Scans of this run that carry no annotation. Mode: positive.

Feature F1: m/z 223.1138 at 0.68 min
+++, >25%: m/z 176.1078
++, 5-25%: m/z 120.0832 / 158.0969 / 177.1100 / 223.1145 / 143.0729 / 119.0727
+, <5%: m/z 118.0664

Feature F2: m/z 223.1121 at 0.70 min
+++, >25%: m/z 176.1073
++, 5-25%: m/z 120.0819 / 158.0956 / 119.0725 / 177.1084
+, <5%: m/z 159.0980

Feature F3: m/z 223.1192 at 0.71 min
+++, >25%: m/z 176.1076
++, 5-25%: m/z 158.0950 / 119.0722 / 120.0813 / 177.1099 / 159.1008
+, <5%: m/z 118.0634 / 143.0748

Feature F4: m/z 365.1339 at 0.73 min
+++, >25%: m/z 365.1357
++, 5-25%: m/z 282.1623 / 342.1614 / 210.9649 / 345.1475 / 337.2131 / 208.0847 / 261.1207 / 337.1160 / 305.2765
+, <5%: m/z 144.0674 / 237.0040 / 325.0171 / 359.2149 / 287.0525 / 164.9185 / 189.1090 / 319.1491

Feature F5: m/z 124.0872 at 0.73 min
+++, >25%: m/z 124.0853
++, 5-25%: m/z 97.0092 / 79.0560 / 119.0175

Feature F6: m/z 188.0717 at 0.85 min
+++, >25%: m/z 188.0727 / 146.0611 / 118.0672
++, 5-25%: m/z 144.0773 / 84.9579 / 178.0461 / 181.9484 / 174.0562 / 122.0637 / 104.9865 / 147.9561 / 117.9470 / 136.9500 / 153.0226 / 141.9448 / 97.0746 / 143.0028 / 123.1138

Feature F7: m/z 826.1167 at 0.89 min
+++, >25%: m/z 622.0332 / 205.0977 / 188.0708
++, 5-25%: m/z 203.0525 / 249.0650 / 524.9943 / 558.0149 / 206.0974 / 366.9906 / 623.0287 / 425.3727 / 596.3558 / 337.0014 / 400.9939 / 600.8959 / 475.9972 / 438.9276 / 274.9279

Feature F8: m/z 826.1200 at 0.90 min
+++, >25%: m/z 622.0343
++, 5-25%: m/z 205.0951 / 188.0709 / 623.0345 / 206.0984 / 621.9599 / 189.0832 / 247.9358 / 539.9950 / 558.0139 / 415.9690 / 645.1734 / 597.2969 / 644.0093 / 83.0497 / 537.6917 / 621.8602 / 146.0642

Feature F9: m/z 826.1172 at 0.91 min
+++, >25%: m/z 622.0280
++, 5-25%: m/z 205.0963 / 623.0289 / 188.0696 / 540.0115 / 457.9865
+, <5%: m/z 621.9499 / 247.9288 / 147.0649 / 251.9562 / 203.0496 / 455.9841 / 645.0184 / 477.9910 / 747.0579 / 206.1006 / 267.9355 / 600.6031

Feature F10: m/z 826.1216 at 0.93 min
+++, >25%: m/z 622.0286 / 188.0708
++, 5-25%: m/z 205.0984 / 623.0333 / 146.0573 / 540.0065 / 309.9603 / 624.0245 / 206.1028 / 621.9409 / 189.0764
+, <5%: m/z 210.0800 / 443.9695 / 477.9898 / 291.9469 / 642.2257 / 475.9927 / 203.0535

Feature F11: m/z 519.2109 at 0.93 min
+++, >25%: m/z 188.0728 / 205.0968
++, 5-25%: m/z 146.0595 / 424.5211 / 206.1037 / 516.2438 / 117.0607 / 381.0662 / 144.0779 / 265.9427 / 447.4312 / 295.0692 / 321.0266 / 162.0825 / 144.0423 / 367.1420 / 416.8818 / 376.1691

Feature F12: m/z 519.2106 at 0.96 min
+++, >25%: m/z 188.0717 / 205.0989
++, 5-25%: m/z 189.0714 / 283.0310 / 206.1024 / 388.0114 / 279.0610 / 255.9598 / 479.3515 / 127.0865 / 221.1190 / 373.0646 / 160.0750 / 199.0304 / 118.0675 / 419.9738 / 343.1575 / 278.0805

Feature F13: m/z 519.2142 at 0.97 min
+++, >25%: m/z 205.0967 / 188.0701
++, 5-25%: m/z 146.0626 / 204.0858 / 189.0714 / 206.0984 / 411.6936 / 244.9786 / 135.0038 / 408.9340 / 418.0777 / 456.9599 / 222.0934 / 462.8587 / 272.1230 / 139.0580 / 289.0536 / 387.0756

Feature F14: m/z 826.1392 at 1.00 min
+++, >25%: m/z 622.0301 / 205.0970
++, 5-25%: m/z 623.0274 / 188.0676 / 540.0030 / 644.0507 / 684.9879
+, <5%: m/z 146.0621 / 481.1609 / 331.9520 / 148.0627 / 254.9272 / 576.3039 / 644.0060 / 689.7515 / 716.3592 / 206.0979 / 203.0517

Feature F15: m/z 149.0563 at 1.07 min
+++, >25%: m/z 105.0334
++, 5-25%: m/z 138.0019 / 106.0358 / 138.0311 / 146.0284

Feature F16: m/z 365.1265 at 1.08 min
+++, >25%: m/z 203.0503 / 268.0603 / 299.1295 / 319.1909 / 249.1269 / 183.1728 / 305.0297 / 339.2184 / 355.9926 / 310.9963 / 89.0600 / 114.9147 / 324.0895 / 127.0405 / 164.9851 / 247.1213 / 264.9250 / 348.0208

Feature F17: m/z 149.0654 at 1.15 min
+++, >25%: m/z 105.0326 / 85.0239
++, 5-25%: m/z 97.0079 / 116.9683 / 121.0662 / 85.0489 / 88.9928

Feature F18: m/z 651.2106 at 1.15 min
+++, >25%: m/z 337.1047
++, 5-25%: m/z 338.1077 / 337.0478 / 337.1559 / 349.8438 / 492.5442
+, <5%: m/z 361.0275 / 546.9323 / 80.0492 / 403.9734 / 443.9325 / 535.1255 / 476.3528 / 526.8901 / 259.1279 / 285.9975 / 428.7855 / 451.9669

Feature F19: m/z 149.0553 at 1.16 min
+++, >25%: m/z 105.0320
++, 5-25%: m/z 88.0785 / 130.0878 / 137.9744 / 130.0530 / 105.0127 / 132.1602 / 99.0025 / 122.0148 / 104.0543 / 131.9746 / 85.0293

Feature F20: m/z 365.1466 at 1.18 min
+++, >25%: m/z 308.8344 / 171.9633 / 337.1940 / 338.8332 / 357.2357 / 302.1624 / 230.1182 / 363.1069 / 163.0600 / 136.0315 / 216.0935 / 237.0337 / 332.9889 / 258.0078 / 326.0732 / 339.2147 / 345.0231 / 98.9883

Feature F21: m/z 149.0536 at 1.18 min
+++, >25%: m/z 105.0330 / 130.9114 / 88.9513 / 90.9814 / 147.0237 / 132.0021 / 106.0358 / 107.0188 / 130.0095 / 101.0220 / 144.9768 / 146.0316 / 84.0449
++, 5-25%: m/z 126.0293 / 126.9966

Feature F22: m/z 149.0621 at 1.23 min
+++, >25%: m/z 149.0606 / 105.0341
++, 5-25%: m/z 106.0395 / 105.0598 / 141.0037 / 138.0295 / 132.0019

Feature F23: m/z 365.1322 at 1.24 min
+++, >25%: m/z 143.0014 / 160.0537 / 199.0981 / 260.1096 / 315.9878 / 318.1592 / 326.2016 / 258.0002 / 144.1257 / 243.0136 / 275.0685 / 229.1176 / 207.0146 / 359.2097

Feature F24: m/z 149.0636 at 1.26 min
+++, >25%: m/z 149.0599
++, 5-25%: m/z 105.0350 / 89.0137
+, <5%: m/z 146.0470 / 77.0369 / 83.0254 / 117.0165 / 130.0840 / 106.0364 / 97.0102 / 103.8926 / 126.9736

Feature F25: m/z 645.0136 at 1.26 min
+++, >25%: m/z 642.3620 / 486.5469 / 574.0578 / 293.0169 / 435.0435 / 456.0047 / 433.9569 / 554.8917 / 189.0091 / 358.0578 / 455.8434 / 411.0150 / 463.9141 / 235.0867 / 347.1958 / 331.0361 / 220.9266 / 438.4929

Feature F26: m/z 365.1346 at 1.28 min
+++, >25%: m/z 365.1352
++, 5-25%: m/z 128.1084 / 203.0164 / 140.0350 / 86.0968 / 154.0196 / 335.9946 / 338.2532 / 189.0065 / 271.1064 / 287.1255 / 312.9154 / 318.9266 / 339.2223 / 239.0727 / 158.9288 / 285.1022 / 319.1557

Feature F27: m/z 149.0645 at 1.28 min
+++, >25%: m/z 149.0607
++, 5-25%: m/z 105.0348 / 77.0402 / 114.0928 / 134.0136 / 98.9865
+, <5%: m/z 130.0455 / 81.0330 / 84.9589 / 97.0092 / 123.0202

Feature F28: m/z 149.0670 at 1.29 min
+++, >25%: m/z 105.0333 / 130.0347
++, 5-25%: m/z 106.0493 / 102.0128 / 107.9538

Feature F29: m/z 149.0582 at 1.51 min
+++, >25%: m/z 149.0605
++, 5-25%: m/z 105.0336 / 137.0467 / 88.9514
+, <5%: m/z 139.0211 / 125.0423 / 132.0031 / 130.0512 / 139.9841 / 106.0225

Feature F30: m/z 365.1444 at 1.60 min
+++, >25%: m/z 260.9821 / 283.0332 / 255.1073 / 284.9022 / 254.0262 / 215.0368 / 172.0251 / 336.8607 / 200.9027 / 166.0882 / 214.0896 / 277.1477 / 337.2123 / 193.0414 / 194.9819 / 345.0294 / 270.7945 / 230.0431

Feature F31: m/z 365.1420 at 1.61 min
+++, >25%: m/z 352.9944 / 99.9902 / 232.0832 / 275.0255 / 306.0477 / 323.9695 / 183.9456 / 363.1719 / 113.0607 / 299.0547 / 321.0149 / 321.1530 / 316.8734 / 240.1279 / 233.9901 / 259.0867 / 262.9930 / 201.1241

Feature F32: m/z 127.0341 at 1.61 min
+++, >25%: m/z 84.9615
++, 5-25%: m/z 120.9785 / 94.9894 / 100.9915 / 102.9720

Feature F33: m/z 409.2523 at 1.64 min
+++, >25%: m/z 215.1427 / 312.1952 / 126.0568
++, 5-25%: m/z 195.1092 / 167.1156 / 197.0103 / 338.2059 / 173.0210 / 188.0229 / 281.9413 / 215.0096 / 245.0760 / 197.1151 / 213.8673 / 216.1243 / 247.9399 / 341.9549 / 98.0545

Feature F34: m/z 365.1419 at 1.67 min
+++, >25%: m/z 131.0418 / 337.2072 / 182.0228 / 233.1781 / 332.3137 / 363.2605 / 235.0830 / 322.9684 / 204.1286 / 363.2198 / 166.0971 / 149.0619 / 251.0903 / 307.0608 / 227.0551 / 317.1778 / 323.1542 / 333.2019

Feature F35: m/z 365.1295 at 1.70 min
+++, >25%: m/z 237.9083 / 315.0501 / 127.0842 / 197.0418 / 112.9917 / 337.2201 / 249.0635 / 243.0952 / 336.9108 / 325.1316 / 162.0686 / 174.8611 / 358.2396 / 218.0653 / 363.2059 / 292.9572

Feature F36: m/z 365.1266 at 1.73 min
+++, >25%: m/z 363.2468 / 330.8763 / 293.0831 / 321.2181 / 206.9828 / 123.0430 / 159.0097 / 175.1144 / 132.0744 / 269.9532 / 320.8985 / 268.0701 / 134.9688 / 175.0078 / 270.0174 / 133.0856 / 295.1268 / 301.0550

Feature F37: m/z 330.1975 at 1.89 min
+++, >25%: m/z 149.0606
++, 5-25%: m/z 105.0328 / 195.1096 / 86.1012 / 273.6982 / 245.0712 / 156.0733 / 167.1221 / 246.9869 / 95.0553 / 328.2022 / 157.0789 / 313.2730 / 155.0832 / 145.0919 / 207.1213 / 184.0170 / 263.9060

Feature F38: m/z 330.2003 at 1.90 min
+++, >25%: m/z 149.0605
++, 5-25%: m/z 274.1573 / 183.1475 / 156.0776 / 86.0943 / 88.0426 / 274.1118 / 239.2277 / 125.0955 / 87.0985 / 193.0840 / 187.1006 / 187.1366 / 205.9784 / 179.0026 / 302.0943
+, <5%: m/z 211.1456 / 303.0687

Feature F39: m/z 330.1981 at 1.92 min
+++, >25%: m/z 149.0611 / 183.1508 / 156.0753
++, 5-25%: m/z 211.1417 / 274.1590 / 86.0971 / 330.1985 / 126.0547 / 215.1405 / 173.1267 / 212.1784 / 270.1605 / 289.6818 / 136.0753 / 208.9055 / 116.0273 / 127.0313 / 120.0902

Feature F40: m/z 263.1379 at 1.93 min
+++, >25%: m/z 116.0709 / 120.0831 / 117.0667 / 121.0838
++, 5-25%: m/z 186.1585 / 154.0489 / 177.0540 / 175.0858 / 201.0708 / 220.1068 / 207.0560 / 241.0061 / 103.0574 / 111.9847 / 180.0755 / 200.9944 / 120.0477 / 128.9735

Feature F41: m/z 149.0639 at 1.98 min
+++, >25%: m/z 105.0336 / 97.0294 / 139.0542 / 137.0314 / 140.9805 / 90.9013

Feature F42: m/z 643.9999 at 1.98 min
+++, >25%: m/z 644.0068
++, 5-25%: m/z 357.0962 / 138.0555 / 422.0545 / 479.1208 / 494.8369 / 172.0622 / 622.0189 / 149.0629 / 264.0742 / 333.6575 / 204.0807 / 501.7000 / 592.6685 / 510.8977 / 267.0276 / 390.1203 / 407.0023

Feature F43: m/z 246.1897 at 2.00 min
+++, >25%: m/z 86.0980
++, 5-25%: m/z 237.0334 / 87.0990 / 230.1196 / 227.1106 / 191.0207 / 222.9559 / 223.0200 / 199.1790 / 239.9357

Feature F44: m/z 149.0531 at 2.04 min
+++, >25%: m/z 105.0337 / 105.0141
++, 5-25%: m/z 130.0811 / 101.0190 / 121.0074 / 97.0079

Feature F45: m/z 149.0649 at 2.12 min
+++, >25%: m/z 105.0348
++, 5-25%: m/z 112.0740 / 139.9853 / 115.0289 / 132.0058 / 139.0170 / 122.0207 / 130.0860

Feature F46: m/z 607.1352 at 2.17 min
+++, >25%: m/z 337.1038 / 338.1061
++, 5-25%: m/z 398.1312 / 326.1480 / 162.0642 / 462.7130 / 340.2248 / 495.0544 / 336.0922 / 163.0611 / 169.1415 / 295.1566 / 120.0837 / 138.0552 / 293.0113 / 339.1115 / 358.1352 / 231.0837

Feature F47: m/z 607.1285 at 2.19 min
+++, >25%: m/z 337.1047
++, 5-25%: m/z 293.0129 / 401.0323 / 363.0080 / 260.1870 / 278.2894 / 470.0348 / 398.9085 / 129.0947 / 330.9248 / 338.1033 / 450.9720 / 336.9788 / 494.9231 / 499.1987 / 605.3550 / 173.0882 / 212.9354

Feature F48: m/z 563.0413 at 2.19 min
+++, >25%: m/z 293.0143
++, 5-25%: m/z 294.0062 / 156.0108 / 271.0329 / 294.0338 / 319.8858 / 313.9170 / 468.0805 / 513.9713 / 439.1875 / 469.1794 / 516.9911 / 265.0950 / 430.0845 / 510.5514 / 323.0145 / 434.7594 / 372.0291

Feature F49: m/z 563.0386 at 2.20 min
+++, >25%: m/z 293.0142
++, 5-25%: m/z 294.0187 / 271.0349 / 156.0134 / 560.2001 / 245.1123 / 417.1942 / 467.0085 / 322.9987 / 560.7825 / 311.0143 / 348.1793 / 343.2357 / 464.4334 / 279.0456 / 374.3905 / 443.7123 / 162.9812

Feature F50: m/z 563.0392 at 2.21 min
+++, >25%: m/z 293.0146
++, 5-25%: m/z 295.0090 / 365.0089 / 560.3304 / 311.0158 / 266.0313 / 271.0447 / 344.9991 / 412.0130 / 336.1770 / 405.8724 / 543.9553 / 560.8310 / 294.0177 / 422.9879 / 448.2111 / 314.1460 / 156.0088

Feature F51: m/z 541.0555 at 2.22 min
+++, >25%: m/z 271.0311 / 156.0127
++, 5-25%: m/z 272.0314 / 474.9015 / 211.0643 / 215.0218 / 380.9135 / 381.1796 / 335.0640 / 412.9517 / 171.0176 / 347.0017 / 345.9959 / 197.9366 / 208.9655 / 323.9434 / 335.9786 / 366.0435

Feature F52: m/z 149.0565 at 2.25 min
+++, >25%: m/z 149.0584
++, 5-25%: m/z 105.0320 / 109.0964 / 88.0780 / 97.9915 / 135.0370 / 95.0484
+, <5%: m/z 116.0018

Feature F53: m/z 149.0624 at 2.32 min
+++, >25%: m/z 149.0617
++, 5-25%: m/z 138.0321 / 130.0817 / 86.0173 / 131.0036 / 95.0503 / 122.0129
+, <5%: m/z 104.9926

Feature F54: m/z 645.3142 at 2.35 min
+++, >25%: m/z 431.1823 / 215.1412 / 414.1635 / 445.4633 / 499.1803 / 259.0929 / 361.1315 / 465.1380
++, 5-25%: m/z 215.1145 / 462.5531 / 300.9652 / 435.8380 / 295.2033 / 288.9590 / 335.9010 / 391.0843 / 605.2401 / 643.3179

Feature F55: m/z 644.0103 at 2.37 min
+++, >25%: m/z 644.0056
++, 5-25%: m/z 641.0058 / 215.1430 / 563.5139 / 511.4364 / 181.0521 / 595.2512 / 283.2003 / 431.1768 / 216.1461 / 298.0901 / 208.9445 / 582.4406 / 480.8409 / 483.0060 / 415.4033 / 572.9727 / 548.2474

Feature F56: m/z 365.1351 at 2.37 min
+++, >25%: m/z 365.1365
++, 5-25%: m/z 272.0938 / 159.0926 / 353.8890 / 173.1266 / 86.0957 / 111.0750 / 252.0502 / 350.9465 / 115.0592 / 245.1064 / 363.2140 / 117.0910 / 104.0480 / 342.0680 / 140.0697 / 166.0539 / 239.0690

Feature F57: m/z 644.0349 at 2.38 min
+++, >25%: m/z 103.0424 / 138.0589 / 602.0563 / 510.1371 / 119.0532 / 520.2824 / 370.9174 / 542.4055 / 482.0957 / 562.6178 / 497.5221 / 507.6058 / 523.0681 / 75.0409 / 147.0689 / 242.9137 / 565.5217 / 175.1088

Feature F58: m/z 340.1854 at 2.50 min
+++, >25%: m/z 338.1081 / 116.0715
++, 5-25%: m/z 197.1310 / 117.0801 / 290.0944 / 338.3515 / 163.0740 / 87.0994 / 311.1925 / 105.0313 / 231.0339 / 271.1225 / 240.9532 / 321.1250 / 289.1329 / 208.0166 / 279.2739 / 238.0418

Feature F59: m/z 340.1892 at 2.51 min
+++, >25%: m/z 338.1106 / 116.0731 / 197.1305
++, 5-25%: m/z 163.0730 / 129.0667 / 117.0756 / 286.0099 / 130.0597 / 191.0372 / 226.1228 / 125.0276 / 180.0627 / 198.1398 / 204.0676 / 229.0786 / 294.9188 / 239.2409 / 272.9521

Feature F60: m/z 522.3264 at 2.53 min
+++, >25%: m/z 522.3271 / 409.2457 / 312.1946
++, 5-25%: m/z 215.1392 / 183.1495 / 308.1980 / 313.1992 / 263.1493 / 355.8566 / 507.1499 / 425.1821 / 442.9620 / 211.1398 / 380.1324 / 462.9821 / 520.2809 / 305.0123 / 372.7047

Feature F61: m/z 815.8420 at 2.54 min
+++, >25%: m/z 138.0557 / 366.1355 / 204.0879 / 274.0975 / 168.0687 / 512.1931
++, 5-25%: m/z 513.1956 / 348.1957 / 463.2553 / 292.1054 / 145.1034 / 249.1290 / 213.1205 / 508.0630 / 169.0699 / 139.0621 / 168.0401 / 437.0033

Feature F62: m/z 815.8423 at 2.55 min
+++, >25%: m/z 292.1020 / 274.0946 / 204.0860 / 138.0550 / 463.2538 / 366.1388 / 512.1932 / 168.0619
++, 5-25%: m/z 126.0568 / 256.0821 / 226.1237 / 197.0443 / 231.1113 / 513.1984 / 516.2544 / 813.8217 / 667.3417 / 186.0743

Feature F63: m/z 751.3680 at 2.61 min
+++, >25%: m/z 366.1387 / 138.0550 / 204.0862 / 168.0661 / 545.2929
++, 5-25%: m/z 186.0755 / 367.1422 / 670.3373 / 126.0553 / 199.1091 / 751.3752 / 144.0687 / 589.3183 / 589.8116 / 546.3007 / 181.0970 / 426.2339 / 670.8457

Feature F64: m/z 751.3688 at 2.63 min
+++, >25%: m/z 366.1422 / 204.0875 / 138.0541
++, 5-25%: m/z 545.2924 / 168.0663 / 367.1448 / 186.0786 / 294.1807 / 205.0896 / 589.3192 / 126.0560 / 546.2914 / 139.0589 / 589.8194 / 426.2298 / 731.2617 / 181.0943 / 187.1436

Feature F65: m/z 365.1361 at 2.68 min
+++, >25%: m/z 365.1369
++, 5-25%: m/z 167.0912 / 129.1019 / 310.8849 / 175.1170 / 86.0954 / 110.0707 / 204.1182 / 87.0443 / 297.0358 / 178.0882 / 285.9552 / 299.0026 / 337.3378 / 173.1255 / 330.0262 / 277.9191 / 130.0849

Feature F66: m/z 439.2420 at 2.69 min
+++, >25%: m/z 292.1998 / 147.0443 / 204.1027 / 439.2433
++, 5-25%: m/z 275.1753 / 293.2004 / 119.0507 / 203.1190 / 274.1881 / 276.1808 / 221.1277 / 172.1437 / 421.2196 / 201.0537 / 148.0424
+, <5%: m/z 294.2040 / 294.9780 / 177.0596

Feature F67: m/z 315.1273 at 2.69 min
+++, >25%: m/z 149.0594
++, 5-25%: m/z 105.0346 / 120.0815 / 150.0653 / 86.1015 / 313.1554
+, <5%: m/z 96.0580 / 132.0808 / 106.0347 / 177.1271 / 297.2310 / 174.8995 / 149.0306 / 237.9550 / 242.1316 / 255.9402 / 121.0837 / 268.0105

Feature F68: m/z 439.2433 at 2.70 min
+++, >25%: m/z 292.2029 / 147.0437 / 204.1018 / 439.2451 / 275.1751
++, 5-25%: m/z 274.1918 / 205.1047 / 221.1264 / 293.2057 / 148.0459 / 201.0603 / 218.1215 / 421.2110
+, <5%: m/z 229.1675 / 376.9706 / 422.1582 / 222.1302

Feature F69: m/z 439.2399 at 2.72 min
+++, >25%: m/z 292.2033 / 147.0444 / 439.2449 / 204.1020
++, 5-25%: m/z 293.2075 / 201.0526 / 274.1919 / 205.1040 / 119.0509 / 256.0645 / 148.0461 / 221.1285 / 323.1019 / 422.1575 / 275.1798 / 421.2102 / 91.0577 / 296.1026

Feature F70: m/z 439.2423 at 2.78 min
+++, >25%: m/z 147.0446 / 292.2022 / 439.2426 / 204.1023
++, 5-25%: m/z 275.1764 / 293.2068 / 274.1924 / 119.0497 / 221.1292 / 148.0479 / 205.1057 / 421.2139 / 203.1196
+, <5%: m/z 276.1776 / 367.1635 / 218.1194

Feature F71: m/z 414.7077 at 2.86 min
+++, >25%: m/z 116.0721
++, 5-25%: m/z 343.1764 / 130.0641 / 234.0962 / 266.0749 / 254.0754 / 111.0461 / 343.1228 / 344.1769 / 264.0012 / 351.7055 / 401.1393 / 227.1397 / 299.1376 / 141.1453 / 412.1994 / 86.0963 / 243.0868

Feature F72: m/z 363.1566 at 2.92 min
+++, >25%: m/z 227.1074 / 363.1513 / 213.0976 / 306.1394 / 95.0636 / 273.1187 / 271.1335 / 105.0287 / 169.0582 / 194.9586 / 268.0750 / 285.7893 / 142.1142 / 205.0105 / 336.9788 / 238.0758 / 320.1050 / 319.0718

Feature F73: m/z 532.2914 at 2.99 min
+++, >25%: m/z 460.2505 / 335.2386 / 478.2650 / 496.2704 / 461.2585 / 479.2656
++, 5-25%: m/z 157.1006 / 208.0661 / 210.1405 / 126.0216 / 227.1490 / 181.1029 / 317.2264 / 225.1682 / 515.2874 / 171.1207 / 514.2850 / 183.1062

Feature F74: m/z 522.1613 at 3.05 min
+++, >25%: m/z 177.0553
++, 5-25%: m/z 345.1132 / 145.0277 / 178.0594 / 346.1166 / 177.0310 / 437.7630
+, <5%: m/z 441.2120 / 522.1585 / 117.0360 / 262.1097 / 405.0879 / 313.2098 / 375.9853

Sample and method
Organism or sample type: Homo sapiens
MS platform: impact
Preparation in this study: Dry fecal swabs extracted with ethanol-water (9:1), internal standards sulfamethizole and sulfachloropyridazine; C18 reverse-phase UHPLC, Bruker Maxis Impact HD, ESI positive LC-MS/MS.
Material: feces
Extract: ethanol-water (9:1)
Method: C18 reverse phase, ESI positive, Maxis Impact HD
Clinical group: healthy
Time: day 0
Data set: Malawi Legume Study
Tags: Stool, metabolomics
Repository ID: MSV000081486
